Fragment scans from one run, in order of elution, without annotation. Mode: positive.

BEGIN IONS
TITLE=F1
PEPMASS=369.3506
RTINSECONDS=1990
108.981 311
135.105 990
147.124 667
149.152 443
161.115 756
175.112 313
189.062 483
203.194 519
215.153 494
217.150 350
219.215 270
229.246 401
233.184 822
243.222 999
247.258 281
257.139 501
259.245 558
280.995 834
287.274 725
327.035 840
328.102 606
351.010 277
END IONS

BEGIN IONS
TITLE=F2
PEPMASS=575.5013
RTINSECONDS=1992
135.148 174
136.050 62
137.184 76
149.184 183
151.005 165
163.131 140
187.234 62
190.820 102
199.040 83
219.178 75
237.258 264
247.176 85
265.185 447
311.275 334
313.303 999
319.279 851
335.352 165
339.255 528
501.587 209
506.764 265
556.859 299
558.003 157
END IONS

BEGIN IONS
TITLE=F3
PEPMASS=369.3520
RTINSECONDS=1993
95.043 255
109.005 207
135.026 522
147.067 632
149.092 449
161.024 616
175.094 330
179.059 238
189.017 425
203.149 444
229.212 297
233.236 525
243.184 999
247.301 262
257.084 682
259.285 559
271.257 213
281.037 551
287.203 567
327.042 901
328.083 420
351.119 311
END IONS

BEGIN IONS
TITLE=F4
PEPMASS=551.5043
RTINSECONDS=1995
137.100 169
239.149 999
344.727 23
393.455 29
396.818 25
458.091 25
482.091 29
482.789 328
490.694 122
492.050 54
504.594 66
521.545 37
533.482 227
535.951 55
END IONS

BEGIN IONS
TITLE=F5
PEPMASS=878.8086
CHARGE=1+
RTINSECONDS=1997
468.273 19
577.503 284
578.472 778
579.538 888
603.273 21
604.586 491
605.584 999
785.036 36
842.137 53
861.638 485
END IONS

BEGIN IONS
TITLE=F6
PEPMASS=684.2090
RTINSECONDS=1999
206.990 30
281.226 15
294.997 24
341.056 269
355.034 290
371.177 47
383.409 65
384.400 17
410.336 73
428.920 999
444.731 17
503.068 29
512.953 21
525.897 22
578.552 44
615.957 18
623.700 25
637.731 27
648.906 21
662.181 48
666.478 41
667.319 16
END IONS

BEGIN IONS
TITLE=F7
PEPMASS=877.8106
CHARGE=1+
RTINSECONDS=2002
312.902 21
577.454 675
578.464 999
603.435 451
604.485 730
622.680 14
809.753 29
842.596 17
860.466 269
861.173 34
END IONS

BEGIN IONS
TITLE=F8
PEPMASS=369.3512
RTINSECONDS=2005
109.013 202
135.147 644
147.092 572
149.153 212
161.109 726
175.112 413
189.097 476
203.160 748
215.183 428
217.158 257
233.248 859
239.014 212
243.227 798
257.225 743
259.226 342
273.235 268
281.073 801
287.259 478
313.266 222
327.014 999
328.045 554
351.127 294
END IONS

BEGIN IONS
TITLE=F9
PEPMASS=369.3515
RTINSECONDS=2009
109.147 261
135.065 460
146.979 574
149.133 360
161.110 490
175.089 353
189.133 328
203.186 485
215.183 293
219.244 264
229.247 295
233.135 494
243.141 999
257.129 607
259.234 572
273.304 294
281.081 817
287.186 485
299.086 286
326.997 791
327.966 556
351.080 376
END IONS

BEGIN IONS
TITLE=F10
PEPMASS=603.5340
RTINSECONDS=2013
149.049 81
177.182 35
213.091 21
245.139 49
263.273 22
265.196 999
321.270 180
339.129 209
345.273 20
466.818 21
529.273 26
534.836 300
535.897 109
538.818 28
547.321 58
556.819 86
557.727 28
585.510 166
END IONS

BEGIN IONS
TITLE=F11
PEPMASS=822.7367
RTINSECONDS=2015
432.133 144
507.000 42
523.371 366
540.273 39
547.616 257
549.596 999
551.495 235
577.473 566
716.273 42
753.949 90
792.088 218
799.133 99
END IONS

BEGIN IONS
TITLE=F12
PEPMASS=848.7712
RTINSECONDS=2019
313.364 10
549.357 761
551.562 122
574.860 25
575.450 999
577.489 931
603.524 152
653.048 36
780.779 25
830.952 27
831.669 252
END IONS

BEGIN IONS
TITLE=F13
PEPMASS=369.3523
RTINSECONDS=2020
94.994 188
109.013 288
135.131 731
147.119 678
149.124 485
161.034 724
175.087 225
189.145 469
203.188 657
215.091 315
217.144 262
229.200 206
233.237 626
243.180 909
257.128 477
259.244 462
273.268 281
280.969 999
287.283 579
327.027 729
328.133 479
350.924 271
END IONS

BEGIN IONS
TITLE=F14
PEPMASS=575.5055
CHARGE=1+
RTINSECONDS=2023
135.018 327
145.047 176
149.045 141
161.033 216
219.223 149
237.246 607
239.126 117
245.258 373
247.196 154
263.260 648
265.231 530
301.178 109
311.232 233
313.241 628
319.232 999
339.210 636
501.404 336
506.859 171
508.191 135
514.947 159
530.685 109
557.709 282
END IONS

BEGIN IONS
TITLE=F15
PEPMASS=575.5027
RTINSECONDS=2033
135.096 303
149.178 171
161.099 214
163.130 269
178.991 134
219.147 258
237.104 680
243.089 94
245.224 225
247.241 147
263.234 759
265.315 237
311.324 128
313.337 999
319.285 648
321.282 243
339.278 862
483.308 124
501.344 167
556.593 184
557.685 245
567.410 97
END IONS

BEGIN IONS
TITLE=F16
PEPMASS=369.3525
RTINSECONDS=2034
109.011 226
135.058 630
147.002 705
149.128 279
161.160 885
175.040 334
189.132 426
203.160 395
215.203 376
217.240 199
229.212 329
233.236 564
243.106 999
257.143 424
259.286 358
281.046 644
285.216 317
287.140 365
313.321 340
327.121 691
328.062 599
351.223 263
END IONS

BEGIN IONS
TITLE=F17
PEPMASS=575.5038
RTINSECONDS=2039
149.136 162
157.141 69
161.031 176
163.083 142
177.228 174
179.042 81
207.175 84
219.054 369
237.140 300
239.094 102
245.291 507
263.268 491
265.099 336
313.292 999
319.332 759
339.347 533
426.864 94
476.737 182
501.310 225
514.775 108
528.953 388
533.858 67
END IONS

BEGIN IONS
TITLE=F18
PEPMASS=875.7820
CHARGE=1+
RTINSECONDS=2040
334.818 11
340.181 36
575.447 432
576.487 854
577.588 292
578.553 390
601.523 399
602.483 999
603.562 244
604.545 270
680.636 12
728.775 26
805.401 27
840.273 16
840.908 47
857.000 13
858.707 642
END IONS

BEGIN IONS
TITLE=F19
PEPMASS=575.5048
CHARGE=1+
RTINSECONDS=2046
135.091 173
149.142 58
151.089 62
163.214 176
165.127 127
175.188 58
177.131 61
234.997 82
237.113 295
239.279 58
245.220 193
247.188 54
263.265 506
265.181 278
297.139 57
313.241 335
319.249 999
339.274 646
501.518 279
507.694 70
515.954 73
556.716 162
END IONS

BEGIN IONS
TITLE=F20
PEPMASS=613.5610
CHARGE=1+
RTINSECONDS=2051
267.091 34
281.098 206
283.039 91
313.243 301
314.264 258
339.285 229
340.419 180
342.410 60
355.054 317
356.016 557
356.991 582
358.107 999
373.048 73
524.864 75
526.413 69
530.817 115
544.765 157
545.591 77
566.659 157
567.745 136
578.514 337
604.008 251
END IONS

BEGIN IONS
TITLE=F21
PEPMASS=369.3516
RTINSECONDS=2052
135.107 750
147.113 733
149.120 431
161.075 564
175.153 543
189.206 546
203.086 767
205.135 197
215.153 389
217.146 297
229.190 241
233.239 507
243.061 999
247.240 342
257.217 542
259.170 383
273.326 266
281.039 616
287.306 530
327.121 965
327.980 632
351.120 230
END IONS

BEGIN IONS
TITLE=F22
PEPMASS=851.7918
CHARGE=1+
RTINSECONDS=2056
551.526 152
552.449 401
577.523 620
578.536 999
579.818 16
807.455 14
834.207 85
834.716 70
END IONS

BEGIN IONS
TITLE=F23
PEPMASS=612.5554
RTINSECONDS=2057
221.152 88
267.144 54
269.005 36
283.123 62
313.302 553
339.309 479
341.303 151
355.063 422
356.079 439
357.102 999
370.962 54
373.040 110
451.315 51
523.956 37
543.867 84
552.107 48
577.415 459
578.819 93
591.717 42
594.141 37
595.002 372
595.701 65
END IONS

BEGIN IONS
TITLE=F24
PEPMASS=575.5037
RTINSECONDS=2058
149.070 130
153.185 130
161.120 239
163.177 292
175.137 199
177.078 155
187.087 120
219.252 283
237.274 383
245.275 170
263.239 495
265.285 638
293.317 185
301.172 180
310.915 117
313.212 999
319.139 790
339.335 814
501.446 383
528.645 170
546.558 132
557.663 295
END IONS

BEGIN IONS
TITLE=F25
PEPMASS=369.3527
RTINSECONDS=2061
135.084 678
147.071 609
149.009 486
161.092 782
163.133 249
175.125 256
189.219 425
203.072 427
215.177 257
219.126 285
229.091 287
233.223 780
243.157 999
247.178 209
257.244 427
259.265 491
273.295 357
280.894 690
287.190 591
327.120 699
328.078 614
351.138 401
END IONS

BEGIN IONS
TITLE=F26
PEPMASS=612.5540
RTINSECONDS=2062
267.042 45
268.168 55
268.997 33
281.222 34
283.050 44
313.295 296
339.353 318
341.280 38
355.141 448
355.977 435
357.102 999
373.069 112
451.175 29
465.506 69
543.726 47
544.537 46
552.736 48
566.824 46
577.426 390
578.800 51
594.488 75
595.355 320
END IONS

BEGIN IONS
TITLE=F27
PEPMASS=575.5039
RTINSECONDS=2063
134.946 115
137.074 136
149.099 200
161.138 121
163.009 123
203.261 130
219.136 110
221.090 173
237.226 605
245.269 242
263.304 572
265.247 450
313.229 999
319.231 901
339.388 514
340.419 99
414.924 127
483.496 149
506.604 193
519.448 133
528.927 94
557.633 140
END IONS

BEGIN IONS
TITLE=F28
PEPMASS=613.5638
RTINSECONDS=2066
284.000 41
313.315 541
339.364 119
340.185 249
341.234 79
355.088 518
355.956 749
357.145 999
358.081 956
373.777 90
428.088 143
452.492 78
453.867 77
518.762 101
545.873 99
566.732 241
567.772 209
578.613 520
585.135 77
594.679 273
595.824 423
596.511 384
END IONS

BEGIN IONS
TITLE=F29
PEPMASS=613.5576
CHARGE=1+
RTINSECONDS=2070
269.047 73
282.210 206
313.356 568
314.308 249
339.315 113
340.076 154
354.996 380
356.102 446
357.169 615
357.944 999
372.872 89
464.853 81
471.862 137
492.139 71
504.866 72
524.627 134
545.873 147
553.041 81
578.506 141
594.728 96
595.630 103
596.492 381
END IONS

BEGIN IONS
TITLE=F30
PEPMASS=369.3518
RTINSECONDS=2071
135.123 594
146.989 552
149.066 270
161.119 839
175.186 294
189.178 286
203.162 415
215.214 340
217.160 227
219.150 213
229.225 250
233.172 774
243.122 999
257.236 575
259.203 526
273.223 452
281.080 551
287.187 434
299.177 207
327.062 868
328.061 546
351.122 468
END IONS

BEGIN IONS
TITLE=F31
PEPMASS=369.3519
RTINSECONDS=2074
135.077 789
146.997 761
149.141 378
161.142 748
163.046 256
175.098 388
189.166 610
203.205 534
215.149 379
219.198 219
229.145 380
233.150 726
243.142 999
257.197 598
259.247 619
273.266 451
281.075 698
287.335 424
313.261 338
327.107 571
328.007 753
351.116 486
END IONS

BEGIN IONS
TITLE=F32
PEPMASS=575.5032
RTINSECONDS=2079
135.179 114
147.034 128
149.181 291
161.101 216
163.150 191
191.178 122
219.167 135
235.284 153
237.262 530
239.153 334
245.265 226
247.273 163
263.239 299
265.322 390
311.275 111
313.336 999
319.224 815
337.188 211
339.377 483
501.596 410
507.094 123
557.739 164
END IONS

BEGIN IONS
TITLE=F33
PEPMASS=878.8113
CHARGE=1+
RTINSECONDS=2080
322.273 20
577.411 564
578.544 659
579.526 926
603.429 212
604.506 413
605.408 999
713.496 49
780.404 62
833.182 26
843.636 25
861.657 366
END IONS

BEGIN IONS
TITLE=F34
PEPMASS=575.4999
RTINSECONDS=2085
135.085 353
149.084 192
161.135 109
163.176 145
165.148 183
175.091 149
189.184 143
235.064 160
237.087 660
245.251 359
263.254 579
265.222 348
301.355 105
311.318 170
313.335 849
319.209 999
321.150 159
339.327 708
340.141 102
483.672 167
501.451 264
506.804 178
END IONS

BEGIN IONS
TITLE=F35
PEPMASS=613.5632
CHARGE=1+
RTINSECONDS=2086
223.040 79
313.280 152
339.198 324
340.314 309
354.979 315
355.963 604
357.003 908
358.100 999
440.218 70
451.238 133
452.441 113
466.685 116
544.701 279
545.755 193
552.718 204
566.729 157
567.761 217
576.856 109
578.463 323
595.642 418
596.232 721
603.900 163
END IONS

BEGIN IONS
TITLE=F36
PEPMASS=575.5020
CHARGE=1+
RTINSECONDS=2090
135.124 149
149.107 197
163.156 282
177.137 198
219.000 79
237.257 361
239.078 167
245.267 332
263.178 361
265.263 422
313.269 757
319.322 530
321.221 74
339.377 999
483.322 83
501.592 253
529.825 165
532.869 75
548.314 62
556.872 167
557.668 169
566.539 101
END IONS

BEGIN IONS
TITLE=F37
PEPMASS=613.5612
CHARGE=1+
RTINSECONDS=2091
221.145 93
222.043 105
281.947 74
313.228 482
314.336 582
339.271 132
340.294 314
342.206 216
355.133 338
356.126 560
357.035 901
358.008 999
371.099 152
448.816 140
465.262 153
545.707 434
566.684 79
578.224 97
595.112 369
595.769 90
596.297 458
599.099 236
END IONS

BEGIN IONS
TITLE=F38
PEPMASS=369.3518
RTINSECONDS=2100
95.055 261
123.047 245
135.126 576
147.106 646
149.040 339
161.091 531
175.117 286
189.113 252
203.200 508
215.190 363
217.144 232
219.206 315
233.205 723
243.173 797
245.208 257
247.267 218
257.217 495
259.203 619
281.053 999
287.152 722
327.047 762
327.944 522
END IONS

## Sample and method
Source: Mus musculus
Instrument: LTQ-FT Thermo Scientific
Treatment: fed high-fat diet
Method: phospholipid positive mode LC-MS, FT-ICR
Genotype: wild type
Material: hepatocyte lipid droplets
Title: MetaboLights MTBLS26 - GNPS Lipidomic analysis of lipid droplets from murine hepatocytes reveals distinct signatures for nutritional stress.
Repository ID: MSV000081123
